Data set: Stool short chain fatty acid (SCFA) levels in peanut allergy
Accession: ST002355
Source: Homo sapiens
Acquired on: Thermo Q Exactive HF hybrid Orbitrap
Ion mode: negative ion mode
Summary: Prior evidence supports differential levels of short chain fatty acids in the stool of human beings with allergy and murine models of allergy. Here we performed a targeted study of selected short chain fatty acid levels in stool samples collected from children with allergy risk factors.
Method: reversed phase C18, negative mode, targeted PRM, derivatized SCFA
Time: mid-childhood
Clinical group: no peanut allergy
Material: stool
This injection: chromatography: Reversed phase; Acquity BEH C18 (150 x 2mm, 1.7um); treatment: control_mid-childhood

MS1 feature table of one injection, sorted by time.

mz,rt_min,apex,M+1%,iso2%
242.877,7.56,6.2e3,-,-
239.129,7.56,6.2e3,-,-
445.123,7.56,6.1e3,-,-
180.930,7.56,1.1e4,-,-
248.891,7.56,5.2e3,-,-
293.885,7.56,1.5e4,-,-
389.180,7.56,1.1e4,-,-
203.148,7.57,1.3e4,-,-
208.036,7.57,8.1e3,-,-
200.998,7.58,1.1e4,-,-
281.003,7.58,6.1e3,-,-
298.888,7.58,5.2e3,-,-
342.825,7.58,5.5e3,-,-
376.168,7.59,1.8e4,-,-
181.016,7.59,9.9e3,-,-
166.014,7.59,6.7e3,-,-
256.937,7.60,5.6e3,-,-
378.168,7.60,9.4e3,-,-
199.899,7.60,8.0e3,-,-
396.132,7.60,7.2e3,-,-
179.981,7.60,5.2e3,-,-
182.921,7.61,1.0e4,-,-
355.894,7.61,5.3e3,-,-
371.137,7.62,1.3e4,-,-
316.907,7.62,5.2e3,-,-
262.976,7.62,7.2e3,-,-
384.863,7.62,5.7e3,-,-
240.045,7.63,1.0e4,-,-
237.908,7.63,5.3e3,-,-
263.890,7.63,5.1e3,-,-
352.873,7.63,6.0e3,-,-
171.019,7.63,5.1e3,-,-
182.921,7.64,1.0e4,-,-
173.118,7.65,5.2e3,-,-
182.988,7.65,1.7e4,-,-
271.902,7.65,6.2e3,-,-
241.892,7.65,5.7e3,-,-
174.997,7.66,2.0e4,-,-
162.838,7.66,6.7e3,-,-
355.856,7.66,5.6e3,-,-
199.899,7.66,1.0e4,-,-
335.100,7.66,8.0e3,-,-
174.914,7.67,2.0e4,-,-
300.920,7.67,5.1e3,-,-
180.930,7.68,9.7e3,-,-
261.893,7.68,6.1e3,-,-
154.014,7.68,5.5e3,-,-
236.104,7.68,5.1e3,-,-
289.093,7.68,8.2e3,-,-
166.014,7.68,6.4e3,-,-
411.855,7.68,5.6e3,-,-
217.865,7.70,2.1e4,-,-
168.002,7.70,6.4e3,-,-
228.994,7.70,1.8e4,-,-
364.189,7.70,7.9e3,-,-
294.982,7.70,6.2e3,-,-
235.991,7.71,1.3e4,-,-
243.012,7.71,6.6e3,-,-
174.997,7.72,2.3e4,-,-
181.016,7.72,1.1e4,-,-
199.899,7.72,8.8e3,-,-
215.010,7.72,2.5e4,-,-
171.102,7.72,1.7e4,-,-
159.893,7.72,5.5e3,-,-
276.923,7.73,5.1e3,-,-
222.052,7.74,1.4e4,-,-
182.921,7.74,1.1e4,-,-
287.913,7.74,5.6e3,-,-
168.030,7.74,1.1e4,-,-
292.095,7.74,6.2e3,-,-
415.867,7.74,6.0e3,-,-
171.019,7.74,5.5e3,-,-
420.215,7.74,2.1e4,27,-
287.045,7.74,1.6e4,-,-
266.079,7.74,1.5e4,-,-
241.039,7.74,1.1e4,-,-
483.211,7.74,9.9e3,-,-
223.028,7.74,7.2e3,-,-
361.188,7.74,7.0e3,-,-
256.050,7.74,6.5e3,-,-
290.874,7.74,5.7e3,-,-
323.939,7.74,5.2e3,-,-
492.806,7.74,5.2e3,-,-
315.182,7.75,1.4e4,-,-
376.163,7.75,1.9e4,-,-
194.966,7.75,6.1e3,-,-
283.069,7.76,1.0e4,-,-
221.076,7.77,1.5e4,-,-
164.046,7.77,7.1e3,-,-
235.860,7.77,6.7e3,-,-
199.899,7.78,8.9e3,-,-
280.939,7.78,6.0e3,-,-
434.194,7.78,5.1e3,-,-
334.881,7.78,6.5e3,-,-
294.985,7.79,9.4e3,-,-
272.945,7.79,5.7e3,-,-
198.922,7.79,5.4e3,-,-
421.843,7.79,5.4e3,-,-
330.900,7.79,1.6e4,-,-
181.017,7.79,1.1e4,-,-
364.142,7.79,9.4e3,-,-
325.863,7.79,8.6e3,-,-
226.928,7.79,6.6e3,-,-
363.889,7.80,5.1e3,-,-
407.122,7.80,8.6e3,-,-
185.916,7.80,7.0e3,-,-
355.856,7.80,5.7e3,-,-
239.123,7.81,5.4e3,-,-
278.971,7.82,6.5e3,-,-
189.113,7.82,1.1e4,-,-
182.900,7.82,1.0e4,-,-
347.067,7.82,7.6e3,-,-
274.961,7.82,7.4e3,-,-
241.108,7.82,5.1e3,-,-
420.860,7.82,5.1e3,-,-
338.159,7.82,1.3e4,-,-
224.883,7.82,5.3e3,-,-
365.178,7.83,2.7e4,-,-
301.176,7.83,1.9e4,-,-
348.990,7.83,1.4e4,-,-
429.173,7.83,1.2e4,-,-
370.170,7.83,1.0e4,-,-
376.904,7.83,8.6e3,-,-
399.073,7.83,6.1e3,-,-
320.087,7.83,2.3e4,-,-
350.988,7.83,1.0e4,-,-
267.848,7.83,5.8e3,-,-
366.092,7.83,5.5e3,-,-
388.075,7.83,5.2e3,-,-
288.076,7.84,1.4e4,-,-
199.899,7.84,9.3e3,-,-
253.096,7.84,5.1e3,-,-
179.034,7.85,8.5e3,-,-
321.121,7.85,7.7e3,-,-
160.935,7.85,5.8e3,-,-
209.834,7.85,6.2e3,-,-
416.847,7.85,5.4e3,-,-
399.920,7.86,1.3e4,-,-
269.907,7.86,7.1e3,-,-
402.899,7.86,5.4e3,-,-
231.956,7.86,5.3e3,-,-
194.966,7.87,5.1e3,-,-
215.010,7.87,2.3e4,-,-
308.145,7.87,1.6e4,-,-
324.859,7.87,7.9e3,-,-
235.864,7.87,6.4e3,-,-
174.926,7.87,6.2e3,-,-
392.847,7.87,5.4e3,-,-
249.031,7.87,5.2e3,-,-
205.839,7.88,1.4e4,-,-
316.071,7.88,1.2e4,-,-
352.873,7.88,5.8e3,-,-
286.080,7.88,1.3e4,-,-
305.126,7.88,7.0e3,-,-
172.929,7.88,5.8e3,-,-
356.925,7.88,5.3e3,-,-
268.869,7.88,5.1e3,-,-
313.099,7.88,2.6e4,-,-
164.046,7.88,7.4e3,-,-
201.906,7.88,6.8e3,-,-
376.985,7.88,6.6e3,-,-
207.976,7.88,6.6e3,-,-
237.908,7.88,6.4e3,-,-
166.014,7.88,5.7e3,-,-
350.013,7.90,6.3e3,-,-
222.984,7.90,6.7e3,-,-
185.006,7.90,6.5e3,-,-
366.888,7.90,5.4e3,-,-
293.090,7.91,3.0e4,15,-
207.837,7.91,1.7e4,-,-
182.921,7.91,1.2e4,-,-
230.887,7.91,1.1e4,-,-
202.116,7.91,7.2e3,-,-
283.061,7.91,6.7e3,-,-
216.937,7.91,6.4e3,-,-
187.888,7.91,5.5e3,-,-
199.058,7.91,5.3e3,-,-
374.907,7.91,2.7e4,-,-
310.080,7.91,1.8e4,-,-
223.095,7.91,1.2e4,-,-
189.921,7.91,1.0e4,-,-
316.907,7.91,5.4e3,-,-
311.169,7.92,6.7e3,-,-
276.922,7.92,5.2e3,-,-
398.184,7.92,5.7e3,-,-
241.892,7.92,5.1e3,-,-
235.861,7.93,1.3e4,-,-
180.929,7.93,1.1e4,-,-
199.899,7.93,9.6e3,-,-
255.922,7.93,7.4e3,-,-
326.188,7.93,6.3e3,-,-
181.017,7.93,6.2e3,-,-
377.844,7.93,6.0e3,-,-
300.920,7.93,5.4e3,-,-
168.920,7.93,5.4e3,-,-
321.067,7.93,3.1e4,-,-
174.914,7.93,2.3e4,-,-
298.157,7.93,5.5e3,-,-
266.948,7.93,9.6e3,-,-
175.993,7.94,7.1e3,-,-
332.089,7.94,3.1e4,16,-
349.080,7.94,2.3e4,27,-
223.092,7.94,2.0e4,-,-
354.071,7.94,1.6e4,-,-
309.857,7.94,1.1e4,-,-
322.060,7.94,9.4e3,-,-
242.034,7.94,5.7e3,-,-
173.996,7.95,2.3e4,-,-
400.077,7.95,6.3e3,-,-
174.997,7.95,2.0e4,-,-
184.025,7.95,1.2e4,-,-
206.007,7.95,1.1e4,-,-
193.087,7.95,7.4e3,-,-
328.948,7.95,5.7e3,-,-
243.011,7.95,5.6e3,-,-
354.896,7.95,5.4e3,-,-
339.912,7.96,8.4e3,-,-
199.899,7.96,6.6e3,-,-
278.971,7.96,6.4e3,-,-
174.916,7.96,5.5e3,-,-
267.848,7.96,5.3e3,-,-
327.897,7.96,6.4e3,-,-
220.073,7.97,1.5e4,-,-
264.910,7.97,5.4e3,-,-
263.890,7.97,5.1e3,-,-
165.894,7.97,7.8e3,-,-
280.939,7.98,5.5e3,-,-
199.899,7.98,8.3e3,-,-
239.123,7.98,5.8e3,-,-
253.070,7.99,6.4e3,-,-
229.072,7.99,5.1e3,-,-
182.921,7.99,1.0e4,-,-
272.945,7.99,5.8e3,-,-
185.081,8.00,2.2e4,-,-
163.897,8.00,2.1e4,-,-
323.079,8.00,1.0e4,-,-
245.161,8.00,8.3e3,-,-
296.891,8.00,8.1e3,-,-
344.980,8.00,6.3e3,-,-
160.841,8.00,5.2e3,-,-
294.986,8.00,1.0e4,-,-
174.998,8.01,2.0e4,-,-
369.906,8.01,1.2e4,-,-
235.992,8.01,1.2e4,-,-
181.017,8.01,1.0e4,-,-
444.128,8.01,9.1e3,-,-
193.932,8.01,6.1e3,-,-
284.932,8.01,5.5e3,-,-
174.926,8.01,5.1e3,-,-
317.893,8.01,5.9e3,-,-
343.894,8.01,5.4e3,-,-
187.941,8.02,1.4e4,-,-
323.002,8.02,1.1e4,-,-
300.099,8.03,2.6e4,-,-
173.081,8.03,1.3e4,-,-
349.973,8.04,3.4e4,-,-
325.994,8.04,2.7e4,-,-
436.022,8.04,2.2e4,-,-
361.999,8.05,1.9e4,-,-
323.084,8.06,3.4e4,-,-
225.572,8.06,2.6e4,-,-
246.887,8.06,2.2e4,-,-
152.046,8.06,2.1e4,-,-
181.016,8.06,1.7e4,-,-
204.956,8.07,3.3e4,-,-
371.038,8.07,3.1e4,-,-
160.975,8.07,2.7e4,-,-
355.066,8.08,2.7e4,-,-
182.988,8.08,2.2e4,-,-
366.036,8.08,3.2e4,-,-
368.035,8.08,2.7e4,-,-
174.915,8.08,2.6e4,-,-
209.112,8.09,3.1e4,-,-
442.895,8.09,1.6e4,-,-
484.181,8.10,2.2e4,-,-
370.887,8.10,1.6e4,-,-
369.906,8.11,1.5e4,-,-
332.923,8.11,1.0e4,-,-
322.905,8.11,9.4e3,-,-
280.094,8.11,1.2e4,-,-
307.857,8.12,1.5e4,-,-
188.933,8.12,1.4e4,-,-
327.974,8.12,1.3e4,-,-
282.950,8.12,1.2e4,-,-
159.102,8.12,8.9e3,-,-
495.847,8.12,8.4e3,-,-
181.917,8.12,8.2e3,-,-
420.842,8.12,2.0e4,-,-
345.902,8.12,1.8e4,-,-
232.932,8.12,1.6e4,-,-
240.911,8.12,1.4e4,-,-
217.866,8.12,1.3e4,-,-
197.940,8.12,1.2e4,-,-
429.860,8.12,1.1e4,-,-
388.892,8.12,9.2e3,-,-
354.958,8.12,7.5e3,-,-
252.916,8.13,2.8e4,-,-
427.859,8.13,2.3e4,-,-
163.897,8.13,1.9e4,-,-
215.869,8.13,1.9e4,-,-
226.918,8.13,1.6e4,-,-
247.924,8.13,1.6e4,-,-
261.851,8.13,1.5e4,-,-
343.868,8.13,1.4e4,-,-
293.885,8.13,1.3e4,-,-
288.954,8.13,1.3e4,-,-
207.837,8.13,1.1e4,-,-
189.053,8.13,6.2e3,-,-
202.986,8.13,6.1e3,-,-
322.887,8.13,1.9e4,-,-
317.057,8.13,1.6e4,-,-
235.991,8.13,1.5e4,-,-
259.910,8.13,1.5e4,-,-
265.890,8.13,1.3e4,-,-
257.919,8.13,1.2e4,-,-
205.839,8.13,1.2e4,-,-
337.889,8.13,1.1e4,-,-
292.129,8.13,9.1e3,-,-
185.916,8.13,8.4e3,-,-
469.914,8.13,8.3e3,-,-
243.011,8.13,6.8e3,-,-
209.919,8.13,5.9e3,-,-
368.890,8.14,2.8e4,-,-
301.919,8.14,1.6e4,-,-
362.173,8.14,1.4e4,-,-
248.919,8.14,1.1e4,-,-
277.877,8.14,9.6e3,-,-
235.863,8.14,9.2e3,-,-
375.844,8.14,8.4e3,-,-
265.109,8.14,2.7e4,-,-
297.901,8.14,2.3e4,-,-
168.030,8.14,1.2e4,-,-
339.885,8.14,9.4e3,-,-
290.038,8.15,2.3e4,-,-
291.884,8.15,2.1e4,-,-
200.998,8.15,1.4e4,-,-
488.830,8.15,1.1e4,-,-
173.081,8.15,1.1e4,-,-
171.102,8.15,1.0e4,-,-
267.106,8.15,8.1e3,-,-
320.887,8.15,2.0e4,-,-
277.185,8.15,1.1e4,-,-
356.831,8.15,1.0e4,-,-
191.931,8.15,8.7e3,-,-
254.917,8.15,2.2e4,-,-
351.970,8.15,2.1e4,-,-
350.924,8.15,1.2e4,-,-
362.876,8.16,2.0e4,-,-
436.022,8.17,3.0e4,-,-
187.097,8.17,2.9e4,-,-
170.985,8.17,2.2e4,-,-
368.035,8.17,3.3e4,-,-
264.078,8.17,3.0e4,-,-
317.004,8.17,2.5e4,-,-
420.013,8.17,2.5e4,-,-
361.999,8.17,2.4e4,-,-
181.931,8.17,2.3e4,-,-
396.892,8.17,2.3e4,-,-
187.941,8.17,1.9e4,-,-
420.908,8.17,1.8e4,-,-
171.027,8.18,2.8e4,-,-
323.084,8.18,2.7e4,-,-
329.155,8.18,2.5e4,-,-
317.952,8.18,2.2e4,-,-
209.112,8.18,3.0e4,-,-
371.039,8.18,2.7e4,-,-
178.025,8.18,2.2e4,-,-
246.937,8.19,3.0e4,-,-
355.066,8.19,2.9e4,-,-
325.994,8.19,2.7e4,-,-
288.954,8.19,1.8e4,-,-
304.143,8.20,3.3e4,-,-
174.915,8.20,2.8e4,-,-
282.937,8.20,2.2e4,-,-
264.935,8.20,2.4e4,-,-
150.982,8.20,1.9e4,-,-
231.331,8.21,2.0e4,-,-
356.983,8.21,2.0e4,-,-
302.015,8.21,2.0e4,-,-
481.162,8.22,3.1e4,-,-
345.902,8.22,2.9e4,-,-
320.887,8.22,1.9e4,-,-
401.926,8.22,1.9e4,-,-
304.013,8.22,1.6e4,-,-
181.016,8.22,1.5e4,-,-
215.010,8.23,2.6e4,-,-
283.914,8.23,1.6e4,-,-
334.912,8.23,1.6e4,-,-
346.954,8.23,1.5e4,-,-
312.121,8.23,2.2e4,-,-
252.917,8.24,2.8e4,-,-
322.887,8.24,2.0e4,-,-
181.917,8.24,1.1e4,-,-
287.906,8.24,1.1e4,-,-
210.983,8.24,1.1e4,-,-
212.020,8.24,1.0e4,-,-
302.900,8.24,2.4e4,-,-
180.899,8.24,2.2e4,-,-
325.902,8.24,1.6e4,-,-
294.985,8.24,1.6e4,-,-
